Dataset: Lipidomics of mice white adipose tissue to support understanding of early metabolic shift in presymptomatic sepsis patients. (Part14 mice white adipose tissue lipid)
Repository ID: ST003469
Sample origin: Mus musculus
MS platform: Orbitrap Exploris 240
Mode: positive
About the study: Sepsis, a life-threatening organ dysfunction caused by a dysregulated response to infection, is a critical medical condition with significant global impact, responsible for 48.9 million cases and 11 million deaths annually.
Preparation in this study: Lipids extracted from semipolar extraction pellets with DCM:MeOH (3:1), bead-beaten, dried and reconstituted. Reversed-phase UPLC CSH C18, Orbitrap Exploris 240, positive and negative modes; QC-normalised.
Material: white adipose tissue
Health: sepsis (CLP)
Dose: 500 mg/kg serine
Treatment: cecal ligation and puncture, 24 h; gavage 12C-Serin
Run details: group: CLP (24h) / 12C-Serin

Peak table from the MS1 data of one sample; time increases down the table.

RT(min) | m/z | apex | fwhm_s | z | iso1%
2.43 | 343.131 | 2.0e5 | 5 | - | -
2.43 | 385.179 | 2.0e5 | 5 | - | -
2.43 | 592.162 | 1.7e5 | 5 | - | -
2.44 | 764.426 | 1.3e6 | 5 | 1 | 48
2.44 | 690.141 | 1.3e6 | 4 | 1 | 66
2.44 | 750.374 | 1.1e6 | 5 | 1 | 66
2.44 | 985.612 | 9.2e5 | 5 | 1 | 40
2.44 | 530.191 | 7.4e5 | 5 | 1 | 27
2.44 | 693.426 | 4.9e5 | 5 | 1 | 50
2.44 | 998.661 | 4.0e5 | 5 | 1 | 88
2.44 | 927.661 | 4.0e5 | 5 | - | -
2.44 | 388.185 | 2.4e5 | 6 | - | -
2.44 | 516.140 | 2.3e5 | 5 | - | -
2.44 | 722.380 | 2.2e5 | 5 | - | -
2.45 | 429.089 | 1.7e6 | 4 | 1 | 39
2.45 | 408.308 | 9.3e5 | 3 | 1 | 26
2.45 | 447.099 | 7.6e5 | 4 | 1 | 37
2.45 | 250.178 | 5.8e5 | 3 | - | -
2.45 | 405.155 | 5.0e5 | 7 | - | -
2.45 | 266.173 | 4.8e5 | 6 | - | -
2.45 | 1000.583 | 4.4e5 | 6 | 1 | 74
2.45 | 537.149 | 4.4e5 | 5 | - | -
2.45 | 459.308 | 4.0e5 | 4 | 1 | 29
2.45 | 221.175 | 4.0e5 | 3 | - | -
2.45 | 517.140 | 3.4e5 | 8 | - | -
2.45 | 455.169 | 3.1e5 | 7 | - | -
2.45 | 767.348 | 3.0e5 | 7 | 1 | 38
2.45 | 766.349 | 2.8e5 | 6 | - | -
2.45 | 959.690 | 2.4e5 | 6 | - | -
2.45 | 362.303 | 2.4e5 | 3 | - | -
2.45 | 780.397 | 2.2e5 | 4 | 1 | 64
2.45 | 689.408 | 2.0e5 | 7 | - | -
2.45 | 475.282 | 1.8e5 | 3 | - | -
2.46 | 531.366 | 2.0e6 | 9 | 1 | 33
2.46 | 424.282 | 7.5e5 | 3 | 1 | 28
2.46 | 228.196 | 5.5e5 | 5 | - | -
2.46 | 484.436 | 3.6e5 | 4 | - | -
2.46 | 244.191 | 2.3e5 | 3 | - | -
2.46 | 438.379 | 2.0e5 | 49 | - | -
2.46 | 226.180 | 1.8e5 | 5 | - | -
2.47 | 547.340 | 1.1e6 | 7 | 1 | 31
2.47 | 459.416 | 2.1e5 | 4 | - | -
2.47 | 582.208 | 1.9e5 | 7 | 1 | 47
2.48 | 491.373 | 3.9e5 | 7 | 1 | 28
2.48 | 431.384 | 2.3e5 | 5 | - | -
2.52 | 421.292 | 6.0e5 | 5 | 1 | 30
2.52 | 437.266 | 2.8e5 | 5 | 1 | 24
2.53 | 554.442 | 1.0e6 | 5 | 1 | 33
2.53 | 568.458 | 3.8e5 | 7 | 1 | 36
2.56 | 582.473 | 3.8e5 | 9 | 1 | 35
2.57 | 614.142 | 2.1e5 | 5 | 1 | 47
2.62 | 547.402 | 1.7e6 | 5 | 1 | 34
2.62 | 447.100 | 6.8e5 | 4 | 1 | 36
2.62 | 469.081 | 6.3e5 | 3 | 1 | 36
2.62 | 429.089 | 4.7e5 | 5 | 1 | 37
2.62 | 519.371 | 4.6e5 | 4 | 1 | 31
2.62 | 464.126 | 3.4e5 | 5 | - | -
2.62 | 485.055 | 2.4e5 | 3 | 1 | 38
2.62 | 533.388 | 2.2e5 | 4 | 1 | 34
2.62 | 465.127 | 1.9e5 | 5 | - | -
2.63 | 474.313 | 6.9e5 | 5 | 1 | 33
2.67 | 519.139 | 3.2e5 | 5 | 1 | 45
2.67 | 261.221 | 2.2e5 | 4 | 1 | 22
2.68 | 293.248 | 1.8e6 | 4 | 1 | 20
2.68 | 410.399 | 1.5e6 | 4 | 1 | 27
2.69 | 690.140 | 2.1e5 | 4 | 1 | 67
2.72 | 328.321 | 3.9e5 | 4 | 1 | 22
2.74 | 407.316 | 1.2e6 | 5 | 1 | 28
2.75 | 463.282 | 1.9e6 | 5 | 1 | 28
2.75 | 337.274 | 6.8e5 | 5 | 1 | 23
2.75 | 425.326 | 3.5e5 | 5 | 1 | 20
2.75 | 454.425 | 2.1e5 | 5 | 1 | 32
2.75 | 263.237 | 1.7e5 | 5 | 1 | 18
2.75 | 509.279 | 1.7e5 | 4 | 1 | 25
2.76 | 470.385 | 5.4e5 | 4 | 1 | 29
2.76 | 282.905 | 1.9e5 | 27 | - | -
2.76 | 530.375 | 1.8e5 | 4 | 1 | 29
2.76 | 484.402 | 1.7e5 | 4 | 1 | 35
2.84 | 415.342 | 3.8e5 | 4 | 1 | 23
2.84 | 455.334 | 3.1e5 | 5 | 1 | 28
2.94 | 227.449 | 9.1e5 | 4 | - | -
2.94 | 655.206 | 7.5e5 | 6 | - | -
2.94 | 673.205 | 6.5e5 | 5 | - | -
2.95 | 203.086 | 2.3e6 | 6 | - | -
2.95 | 225.043 | 2.3e6 | 4 | - | -
2.95 | 642.210 | 1.8e6 | 5 | 1 | 60
2.95 | 297.083 | 1.6e6 | 5 | - | -
2.95 | 429.089 | 1.5e6 | 4 | 1 | 42
2.95 | 285.010 | 1.1e6 | 3 | - | -
2.95 | 227.022 | 1.1e6 | 5 | - | -
2.95 | 630.262 | 1.1e6 | 6 | - | -
2.95 | 207.033 | 1.0e6 | 3 | - | -
2.95 | 674.238 | 8.6e5 | 5 | - | -
2.95 | 672.206 | 8.0e5 | 5 | - | -
2.95 | 281.052 | 7.7e5 | 5 | - | -
2.95 | 577.125 | 7.3e5 | 6 | - | -
2.95 | 268.978 | 6.1e5 | 5 | - | -
2.95 | 248.059 | 5.8e5 | 6 | - | -
2.96 | 335.258 | 1.4e6 | 5 | - | -
2.96 | 669.220 | 7.7e5 | 6 | - | -
2.96 | 359.029 | 5.3e5 | 5 | - | -
2.97 | 299.062 | 1.3e6 | 5 | - | -
2.99 | 224.128 | 1.1e6 | 50 | - | -
3.00 | 564.359 | 1.8e5 | 3 | - | -
3.01 | 350.254 | 1.9e5 | 4 | - | -
3.04 | 312.362 | 1.1e6 | 5 | 1 | 27
3.04 | 762.569 | 9.1e5 | 3 | - | -
3.04 | 758.437 | 6.3e5 | 3 | 1 | 47
3.04 | 511.256 | 4.7e5 | 3 | - | -
3.04 | 548.202 | 4.7e5 | 4 | - | -
3.04 | 1472.194 | 3.6e5 | 3 | - | -
3.04 | 1113.888 | 3.2e5 | 3 | 1 | 71
3.04 | 1129.861 | 2.6e5 | 3 | - | -
3.04 | 783.663 | 2.4e5 | 3 | 1 | 59
3.04 | 540.426 | 2.2e5 | 7 | - | -
3.04 | 423.345 | 2.0e5 | 3 | - | -
3.04 | 251.045 | 1.7e5 | 7 | - | -
3.05 | 742.637 | 7.9e5 | 3 | 1 | 49
3.05 | 653.502 | 6.7e5 | 3 | 1 | 45
3.05 | 427.290 | 6.4e5 | 3 | 1 | 40
3.05 | 573.226 | 6.2e5 | 4 | 1 | 36
3.05 | 801.576 | 6.0e5 | 3 | - | -
3.05 | 783.461 | 5.8e5 | 3 | 1 | 44
3.05 | 515.329 | 4.0e5 | 3 | - | -
3.05 | 381.298 | 3.4e5 | 3 | - | -
3.05 | 812.476 | 3.4e5 | 3 | - | -
3.05 | 473.324 | 3.1e5 | 4 | - | -
3.05 | 461.240 | 2.4e5 | 3 | - | -
3.05 | 769.576 | 2.3e5 | 3 | - | -
3.05 | 799.433 | 2.2e5 | 3 | - | -
3.05 | 371.225 | 2.2e5 | 3 | - | -
3.05 | 719.561 | 2.0e5 | 3 | - | -
3.05 | 394.263 | 2.0e5 | 3 | - | -
3.05 | 447.261 | 2.0e5 | 3 | - | -
3.05 | 741.641 | 1.8e5 | 3 | - | -
3.06 | 441.125 | 1.5e6 | 5 | 1 | 21
3.06 | 210.110 | 1.1e6 | 6 | 1 | 13
3.06 | 271.916 | 9.7e5 | 5 | - | -
3.06 | 639.409 | 8.5e5 | 5 | 1 | 42
3.06 | 274.975 | 8.0e5 | 5 | - | -
3.06 | 395.220 | 7.8e5 | 5 | 1 | 33
3.06 | 273.917 | 6.5e5 | 5 | - | -
3.06 | 920.644 | 4.9e5 | 5 | 1 | 57
3.06 | 696.355 | 4.5e5 | 4 | - | -
3.06 | 273.955 | 4.2e5 | 5 | - | -
3.06 | 667.404 | 4.0e5 | 5 | 1 | 43
3.06 | 331.248 | 3.7e5 | 14 | - | -
3.06 | 486.147 | 3.5e5 | 5 | - | -
3.06 | 500.125 | 2.9e5 | 5 | - | -
3.06 | 355.252 | 2.6e5 | 3 | - | -
3.06 | 472.180 | 2.6e5 | 4 | - | -
3.06 | 387.269 | 2.5e5 | 5 | - | -
3.06 | 382.227 | 2.5e5 | 4 | - | -
3.06 | 295.194 | 2.5e5 | 4 | - | -
3.06 | 292.986 | 2.4e5 | 5 | - | -
3.06 | 514.226 | 2.4e5 | 4 | 1 | 46
3.06 | 354.194 | 2.3e5 | 4 | - | -
3.06 | 676.412 | 2.2e5 | 5 | - | -
3.06 | 472.123 | 2.2e5 | 3 | - | -
3.06 | 461.136 | 2.1e5 | 4 | - | -
3.06 | 781.461 | 2.0e5 | 4 | - | -
3.06 | 470.169 | 2.0e5 | 5 | - | -
3.06 | 571.226 | 2.0e5 | 4 | - | -
3.06 | 471.300 | 1.9e5 | 5 | - | -
3.06 | 234.961 | 1.9e5 | 5 | - | -
3.06 | 526.232 | 1.9e5 | 4 | - | -
3.06 | 528.231 | 1.8e5 | 4 | - | -
3.06 | 245.100 | 1.7e5 | 10 | - | -
3.06 | 502.122 | 1.7e5 | 4 | - | -
3.07 | 710.409 | 1.9e6 | 5 | 1 | 48
3.07 | 469.232 | 1.8e6 | 5 | 1 | 37
3.07 | 425.152 | 1.7e6 | 5 | 1 | 17
3.07 | 411.243 | 1.6e6 | 5 | 1 | 27
3.07 | 500.174 | 1.5e6 | 5 | 1 | 32
3.07 | 450.201 | 1.3e6 | 5 | 1 | 36
3.07 | 466.178 | 1.2e6 | 5 | 1 | 26
3.07 | 597.504 | 1.1e6 | 5 | 1 | 36
3.07 | 482.151 | 1.0e6 | 5 | 1 | 27
3.07 | 239.967 | 1.0e6 | 5 | 1 | 14
3.07 | 216.951 | 9.2e5 | 5 | 1 | 14
3.07 | 230.890 | 8.4e5 | 5 | - | -
3.07 | 248.900 | 8.4e5 | 5 | - | -
3.07 | 258.997 | 8.0e5 | 5 | 1 | 14
3.07 | 336.221 | 8.0e5 | 5 | 1 | 19
3.07 | 635.387 | 7.7e5 | 5 | 1 | 37
3.07 | 485.209 | 7.0e5 | 5 | 1 | 27
3.07 | 429.173 | 6.9e5 | 4 | 1 | 20
3.07 | 679.467 | 6.1e5 | 5 | 1 | 50
3.07 | 430.274 | 6.0e5 | 5 | 1 | 38
3.07 | 277.008 | 4.7e5 | 5 | - | -
3.07 | 460.152 | 4.4e5 | 5 | - | -
3.07 | 232.890 | 4.4e5 | 5 | - | -
3.07 | 250.901 | 4.1e5 | 5 | - | -
3.07 | 401.179 | 4.0e5 | 4 | - | -
3.07 | 906.592 | 4.0e5 | 4 | 1 | 58
3.07 | 467.205 | 3.9e5 | 5 | - | -
3.07 | 257.977 | 3.8e5 | 5 | - | -
3.07 | 409.175 | 3.7e5 | 5 | - | -
3.07 | 651.360 | 3.6e5 | 4 | 1 | 35
3.07 | 877.637 | 3.3e5 | 4 | 1 | 67
